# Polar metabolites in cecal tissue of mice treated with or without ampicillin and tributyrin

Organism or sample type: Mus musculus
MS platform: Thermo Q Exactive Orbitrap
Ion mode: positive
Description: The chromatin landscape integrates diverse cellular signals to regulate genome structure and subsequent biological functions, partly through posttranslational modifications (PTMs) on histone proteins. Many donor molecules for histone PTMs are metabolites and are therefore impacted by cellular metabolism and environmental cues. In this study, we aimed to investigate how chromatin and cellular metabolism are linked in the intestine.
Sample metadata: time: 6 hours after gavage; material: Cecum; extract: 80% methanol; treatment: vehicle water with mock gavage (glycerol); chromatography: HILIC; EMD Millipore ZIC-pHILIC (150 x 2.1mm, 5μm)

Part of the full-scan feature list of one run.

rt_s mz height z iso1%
568 114.091 3.4e5 - -
568 186.112 3.4e5 - -
568 138.116 2.9e5 - -
569 456.236 4.1e4 1 23
570 72.982 5.4e5 - -
570 144.066 3.3e5 - -
570 172.116 2.8e5 - -
570 510.181 4.4e4 1 20
572 226.180 9.4e4 - -
572 84.056 8.6e4 - -
572 156.042 7.2e4 - -
572 175.071 6.8e4 - -
572 111.092 6.4e4 - -
572 238.111 4.4e4 - -
572 782.569 7.7e4 1 49
574 241.155 3.2e5 1 16
574 308.047 3.0e5 - -
574 163.133 2.9e5 - -
574 72.081 2.2e5 - -
574 217.155 1.6e5 - -
574 155.107 1.2e5 - -
574 156.102 1.1e5 - -
574 300.121 9.1e4 - -
574 265.112 8.3e4 - -
574 109.101 8.1e4 - -
574 173.137 4.8e4 - -
574 332.185 4.6e4 - -
574 257.149 4.5e4 - -
574 787.604 8.8e4 1 57
574 839.462 5.3e4 - -
574 839.663 5.0e4 - -
574 493.281 4.7e4 1 32
574 839.261 4.6e4 1 30
576 104.107 5.8e5 - -
576 94.065 3.0e5 - -
576 157.170 2.7e5 - -
576 309.042 2.1e5 - -
576 229.155 1.5e5 - -
576 99.055 1.4e5 - -
576 118.122 1.1e5 - -
576 168.096 9.4e4 - -
576 138.066 8.8e4 - -
576 133.072 8.4e4 - -
576 125.107 8.2e4 - -
576 107.070 6.4e4 - -
576 139.052 5.1e4 - -
576 758.569 1.5e5 1 50
576 760.584 1.1e5 1 44
576 602.311 8.8e4 1 31
576 784.585 8.4e4 1 49
576 439.194 6.1e4 1 28
578 189.160 9.6e4 - -
578 218.139 5.5e4 - -
578 97.076 4.9e4 - -
578 480.176 1.9e5 1 21
578 786.600 1.8e5 - -
578 442.270 8.0e4 1 28
578 545.155 6.1e4 1 22
580 165.076 4.3e5 1 8
580 289.231 3.5e5 - -
580 125.071 1.9e5 - -
580 332.096 1.1e5 - -
580 119.070 9.0e4 - -
580 278.211 7.1e4 - -
580 103.039 7.0e4 - -
580 103.131 6.5e4 - -
580 258.206 5.9e4 - -
580 373.062 4.3e4 - -
580 810.600 7.1e4 1 48
580 458.187 4.0e4 1 25
582 182.102 3.1e5 - -
582 146.081 2.3e5 - -
582 270.085 1.8e5 - -
582 178.072 1.4e5 - -
582 314.146 1.4e5 - -
582 145.621 1.3e5 - -
582 145.116 1.2e5 - -
582 142.086 1.2e5 - -
582 256.165 1.1e5 - -
582 252.144 7.1e4 - -
582 195.123 6.7e4 - -
582 133.049 5.9e4 - -
582 220.133 5.3e4 - -
582 154.086 5.0e4 - -
582 142.123 4.9e4 - -
582 192.050 4.7e4 - -
582 127.073 4.1e4 - -
582 502.158 3.1e5 1 19
582 644.128 4.6e4 - -
583 147.065 1.3e5 - -
583 196.080 8.5e4 - -
583 186.149 5.2e4 - -
583 174.076 5.2e4 - -
583 115.086 4.9e4 - -
585 100.050 1.1e5 - -
585 218.114 9.4e4 - -
585 168.077 7.0e4 - -
585 173.092 4.3e4 - -
585 407.200 4.3e4 - -
586 618.306 1.6e5 1 34
